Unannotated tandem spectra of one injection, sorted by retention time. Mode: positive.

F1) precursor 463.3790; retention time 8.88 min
major (>20%): 57.0705 / 69.0705 / 71.0860 / 83.0860 / 97.1015 / 137.0596 / 139.0753 / 177.0909 / 179.0703 / 445.3677

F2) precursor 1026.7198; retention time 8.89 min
major (>20%): 926.6662 / 954.6606 / 998.7227 / 1026.7184 | moderate (5-20%): 927.6688 / 955.6624 / 999.7257 / 1008.7068 | minor (<5%): 699.5383 / 885.6403

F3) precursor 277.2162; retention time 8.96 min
major (>20%): 93.0704 / 95.0860 / 107.0859 / 109.1015 / 121.1014 / 135.1169 / 149.1326 | moderate (5-20%): 69.0705 / 81.0704 / 163.1481

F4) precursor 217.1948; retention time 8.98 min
major (>20%): 63.9864 / 95.0858 / 107.0857 / 109.1013 / 121.1011 / 123.1169 / 135.1167 / 147.1165 / 161.1322 / 217.1947

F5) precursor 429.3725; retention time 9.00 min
major (>20%): 165.0908 | moderate (5-20%): 57.0705 / 71.0861 / 85.1015 / 149.0957 / 163.1114 / 166.0940 / 177.0908 / 191.1063 / 205.1220

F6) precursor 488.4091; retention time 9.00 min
major (>20%): 165.0908 | moderate (5-20%): 57.0705 / 71.0860 / 85.1015 / 149.0959 / 166.0941 / 177.0908 / 191.1064 | minor (<5%): 81.0703 / 205.1224

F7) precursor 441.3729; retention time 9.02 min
major (>20%): 69.0704 / 81.0703 / 95.0859 / 107.0858 / 109.1013 / 121.1013 / 123.1169 / 133.1013 / 135.1168 / 137.1324

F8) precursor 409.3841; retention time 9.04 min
major (>20%): 69.0705 / 81.0703 / 95.0859 / 107.0857 / 109.1014 / 121.1012 / 123.1169 / 135.1168 / 147.1164 / 149.1326

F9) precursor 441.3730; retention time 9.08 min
major (>20%): 63.9735 / 69.0703 / 81.0705 / 95.0859 / 107.0859 / 109.1013 / 121.1013 / 123.1168 / 135.1167 / 137.1324

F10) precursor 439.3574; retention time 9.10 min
major (>20%): 69.0705 / 81.0704 / 95.0859 / 109.1014 / 123.1169 / 133.1012 / 229.1950 / 269.2263 / 283.2418 / 341.2475

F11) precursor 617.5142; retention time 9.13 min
major (>20%): 67.0548 / 69.0705 / 81.0704 / 83.0860 / 93.0703 / 95.0859 / 107.0859 / 109.1014 / 121.1013 / 135.1172

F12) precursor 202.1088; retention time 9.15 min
major (>20%): 161.0820 | moderate (5-20%): 79.0296 / 120.0557 / 179.0924 / 202.1091 | minor (<5%): 93.0451 / 119.0606 / 121.0636 / 159.1168 / 162.0868

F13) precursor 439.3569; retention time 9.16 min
major (>20%): 69.0704 / 95.0859 / 109.1013 / 123.1168 / 133.1012 / 173.1325 / 229.1947 / 269.2260 / 283.2418 / 341.2473

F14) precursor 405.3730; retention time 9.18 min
major (>20%): 57.0705 / 71.0861 / 93.0702 / 95.0858 / 111.0806 / 139.0752 / 153.0909 / 167.1065 / 181.1220 / 405.3724

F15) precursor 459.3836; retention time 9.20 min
major (>20%): 64.0576 / 165.0910 / 193.0856 | moderate (5-20%): 57.0704 / 69.0704 / 71.0860 / 83.0860 / 149.0966 / 177.0911 / 203.1063

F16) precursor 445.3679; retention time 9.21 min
major (>20%): 57.0706 / 69.0704 / 71.0861 / 81.0704 / 83.0860 / 95.0859 / 97.1013 / 109.1013 / 139.0752 / 165.0907

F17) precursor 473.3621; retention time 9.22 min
major (>20%): 63.9196 / 81.0702 / 95.0858 / 109.1014 / 121.1012 / 123.1167 / 135.0803 / 207.1742 / 247.1686 / 473.3627

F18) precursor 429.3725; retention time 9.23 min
major (>20%): 165.0907 | moderate (5-20%): 57.0705 / 71.0860 / 85.1016 / 95.0857 / 149.0960 / 163.1115 / 177.0908 / 191.1064 / 205.1221

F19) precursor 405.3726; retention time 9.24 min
major (>20%): 57.0706 / 93.0704 / 95.0860 / 111.0807 / 139.0755 / 153.0911 / 167.1067 / 181.1224 / 195.1384 / 405.3733

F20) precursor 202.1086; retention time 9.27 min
major (>20%): 161.0819 | moderate (5-20%): 79.0296 / 93.0449 / 120.0556 / 134.0712 / 162.0854 / 179.0925 / 202.1086 | minor (<5%): 121.0632 / 159.1168

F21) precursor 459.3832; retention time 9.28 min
major (>20%): 165.0909 / 193.0857 | moderate (5-20%): 57.0705 / 69.0704 / 71.0860 / 83.0859 / 97.1015 / 177.0903 / 191.1062 / 203.1059

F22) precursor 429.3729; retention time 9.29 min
major (>20%): 165.0910 | moderate (5-20%): 57.0706 / 71.0861 / 81.0703 / 85.1015 / 149.0961 / 163.1116 / 177.0910 / 191.1066 / 205.1226

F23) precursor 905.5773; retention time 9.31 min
major (>20%): 567.2602 / 626.2731 / 627.2810 | moderate (5-20%): 493.2202 / 538.2548 / 539.2631 / 566.2487 / 568.2631 / 595.2550 / 628.2849

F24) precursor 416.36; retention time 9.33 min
major (>20%): 151.0755 / 191.1068 | moderate (5-20%): 57.0707 / 150.0677 / 152.0789 / 177.0912 / 205.1226 / 416.3658 | minor (<5%): 71.0862 / 192.1103

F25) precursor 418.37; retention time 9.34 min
major (>20%): 150.0678 / 151.0757 / 152.0790 | moderate (5-20%): 153.0821 / 178.0948 / 191.1070 / 192.1103 | minor (<5%): 164.0835 / 177.0912 / 193.1131

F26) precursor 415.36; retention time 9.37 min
major (>20%): 151.0753 / 177.0909 / 191.1067 | moderate (5-20%): 57.0706 / 150.0676 / 205.1223 | minor (<5%): 69.0705 / 71.0862 / 152.0827 / 165.0911

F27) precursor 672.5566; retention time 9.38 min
major (>20%): 165.0909 | moderate (5-20%): 111.0441 / 163.1118 / 181.1221 / 203.1067 / 217.1219 | minor (<5%): 95.0857 / 135.1170 / 166.0942 / 205.1228

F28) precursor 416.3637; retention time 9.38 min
major (>20%): 151.0752 / 191.1064 | moderate (5-20%): 150.0674 / 152.0810 / 177.0908 / 205.1223 / 416.3642 | minor (<5%): 57.0705 / 71.0860 / 164.0829

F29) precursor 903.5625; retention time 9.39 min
major (>20%): 503.2447 / 521.2546 / 537.2503 / 538.2573 / 547.2332 / 565.2449 / 566.2538 / 607.2561 | moderate (5-20%): 491.2081 / 504.2490

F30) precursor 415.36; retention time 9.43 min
major (>20%): 151.0751 / 177.0907 / 191.1063 | moderate (5-20%): 64.0673 / 150.0673 / 205.1219 | minor (<5%): 57.0705 / 71.0859 / 152.0832 / 165.0905

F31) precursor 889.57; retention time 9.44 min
major (>20%): 486.2391 / 504.2482 / 516.2478 / 531.2398 / 532.2427 / 533.2459 / 550.2537 / 559.2346 / 560.2376 / 592.2642

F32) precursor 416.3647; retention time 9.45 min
major (>20%): 150.0676 / 151.0754 / 191.1067 | moderate (5-20%): 152.0800 / 177.0910 / 416.3639 | minor (<5%): 57.0705 / 98.0967 / 163.0753 / 205.1223

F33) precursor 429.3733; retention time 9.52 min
major (>20%): 57.0705 / 165.0907 | moderate (5-20%): 71.0860 / 85.1016 / 149.0958 / 163.1114 / 177.0906 / 191.1065 / 205.1221 / 219.1377

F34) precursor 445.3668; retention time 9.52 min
major (>20%): 57.0705 / 69.0704 / 71.0860 / 81.0703 / 83.0858 / 95.0859 / 139.0750 / 151.0751 / 179.0701 / 445.3670

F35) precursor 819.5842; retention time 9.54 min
major (>20%): 187.0362 / 655.5412 | moderate (5-20%): 656.5463 / 671.5310 / 819.5829 | minor (<5%): 81.0703 / 107.0855 / 119.0855 / 147.1169 / 171.1187

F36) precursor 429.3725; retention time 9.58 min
major (>20%): 57.0705 / 163.1115 / 165.0908 | moderate (5-20%): 71.0861 / 85.1014 / 95.0858 / 149.0959 / 177.0908 / 191.1063 / 205.1221

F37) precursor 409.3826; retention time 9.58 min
major (>20%): 81.0703 / 95.0858 / 107.0857 / 109.1014 / 121.1012 / 123.1170 / 135.1167 / 137.1323 | moderate (5-20%): 69.0704 / 149.1321

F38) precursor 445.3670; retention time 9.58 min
major (>20%): 57.0705 / 64.0110 / 69.0704 / 71.0860 / 81.0703 / 83.0860 / 97.1014 / 137.0596 / 139.0752 / 151.0753

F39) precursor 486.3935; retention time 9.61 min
major (>20%): 57.0705 / 165.0908 | moderate (5-20%): 71.0861 / 149.0965 / 163.1116 / 164.0701 / 177.0910 / 191.1062 / 205.1223 / 444.3814

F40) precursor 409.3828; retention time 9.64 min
major (>20%): 81.0705 / 95.0860 / 107.0860 / 109.1016 / 121.1015 / 123.1171 / 135.1170 / 137.1326 | moderate (5-20%): 69.0706 / 149.1326

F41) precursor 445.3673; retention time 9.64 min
major (>20%): 57.0706 / 69.0706 / 71.0862 / 81.0705 / 83.0861 / 95.0860 / 97.1015 / 137.0599 / 139.0755 / 151.0755

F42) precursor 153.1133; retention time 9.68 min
major (>20%): 95.0607 / 111.0917 / 112.0871 / 136.0868 / 153.1131 | moderate (5-20%): 59.0610 / 68.0500 / 109.0761 / 110.0715 / 111.0798

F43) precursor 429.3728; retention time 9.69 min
major (>20%): 165.0910 | moderate (5-20%): 57.0706 / 71.0861 / 85.1016 / 149.0961 / 163.1115 / 164.0831 / 177.0909 / 191.1067 / 205.1221

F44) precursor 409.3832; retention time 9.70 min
major (>20%): 81.0704 / 95.0859 / 109.1014 / 121.1013 / 123.1169 / 135.1169 / 137.1325 / 149.1325 | moderate (5-20%): 69.0705 / 107.0858

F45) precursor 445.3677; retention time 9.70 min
major (>20%): 57.0706 / 69.0705 / 71.0861 / 81.0704 / 83.0860 / 95.0859 / 97.1015 / 137.0598 / 139.0753 / 151.0753

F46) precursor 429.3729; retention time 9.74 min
major (>20%): 165.0909 | moderate (5-20%): 57.0706 / 71.0861 / 85.1016 / 149.0962 / 163.1116 / 164.0829 / 177.0910 / 191.1066 / 205.1222

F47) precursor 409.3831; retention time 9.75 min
major (>20%): 81.0704 / 95.0859 / 107.0858 / 109.1014 / 121.1014 / 123.1169 / 135.1168 / 137.1324 | moderate (5-20%): 69.0705 / 149.1323

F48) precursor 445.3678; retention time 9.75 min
major (>20%): 57.0706 / 64.0732 / 69.0704 / 71.0861 / 81.0703 / 83.0859 / 95.0859 / 97.1015 / 109.1013 / 139.0752

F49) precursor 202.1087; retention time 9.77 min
major (>20%): 161.0821 | moderate (5-20%): 93.0450 / 120.0558 / 179.0925 / 202.1088 | minor (<5%): 79.0296 / 121.0636 / 134.0714 / 159.1165 / 162.0872

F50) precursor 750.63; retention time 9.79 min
major (>20%): 750.6303 | minor (<5%): 64.8979 / 69.0702 / 74.0969 / 81.0703 / 119.0858 / 224.2775 / 230.0862 / 382.9685

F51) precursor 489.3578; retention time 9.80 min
major (>20%): 95.0860 / 107.0858 / 119.0858 / 123.1171 / 135.1169 / 187.1479 / 189.1637 / 191.1796 / 217.1586 / 443.3526

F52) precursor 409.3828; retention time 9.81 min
major (>20%): 81.0704 / 95.0860 / 107.0859 / 109.1015 / 121.1014 / 123.1170 / 135.1169 / 137.1325 / 149.1325 | moderate (5-20%): 69.0705

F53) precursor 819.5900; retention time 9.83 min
major (>20%): 187.0365 / 655.5430 / 656.5464 | moderate (5-20%): 819.5806 | minor (<5%): 81.0703 / 95.0858 / 105.0699 / 107.0859 / 109.1015 / 121.1015

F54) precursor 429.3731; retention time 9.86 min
major (>20%): 165.0909 | moderate (5-20%): 57.0706 / 71.0861 / 85.1016 / 149.0959 / 163.1116 / 164.0831 / 177.0908 / 191.1065 / 205.1223

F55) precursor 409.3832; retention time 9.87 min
major (>20%): 81.0703 / 95.0858 / 107.0858 / 109.1013 / 121.1013 / 123.1169 / 135.1167 / 137.1324 | moderate (5-20%): 69.0704 / 149.1325

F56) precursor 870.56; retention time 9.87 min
major (>20%): 533.2546 / 592.2676 / 593.2755 | moderate (5-20%): 459.2175 / 460.2240 / 519.2383 / 531.2388 | minor (<5%): 461.2321 / 492.2524 / 532.2455

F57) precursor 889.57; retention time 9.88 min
major (>20%): 503.2441 / 504.2477 / 531.2391 / 532.2422 / 549.2482 / 550.2533 / 560.2372 / 592.2639 / 609.2702 / 610.2736

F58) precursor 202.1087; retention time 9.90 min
major (>20%): 161.0820 | moderate (5-20%): 93.0449 / 120.0556 / 162.0869 / 179.0925 / 202.1083 | minor (<5%): 79.0294 / 121.0640 / 134.0714 / 145.1010

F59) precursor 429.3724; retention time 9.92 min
major (>20%): 165.0909 | moderate (5-20%): 57.0705 / 71.0861 / 85.1016 / 149.0959 / 163.1115 / 164.0832 / 177.0909 / 191.1065 / 205.1220

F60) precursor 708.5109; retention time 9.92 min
major (>20%): 439.2033 / 495.2655 / 496.2695 | moderate (5-20%): 57.0706 / 383.1396 / 440.2072 / 551.3279 | minor (<5%): 384.1425 / 497.2699 / 552.3320

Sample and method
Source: Euphorbiaceae
Instrument: Q-Exactive Plus
Preparation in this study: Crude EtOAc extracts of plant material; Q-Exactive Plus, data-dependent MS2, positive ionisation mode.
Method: Q-Exactive Plus, ddMS2, positive mode
Setting: New Caledonia
Material: plant crude extract
Extract: ethyl acetate
Project: New Caledonian Euphorbiaceae part1
Tags: euphorbiaceae, new-caledonia
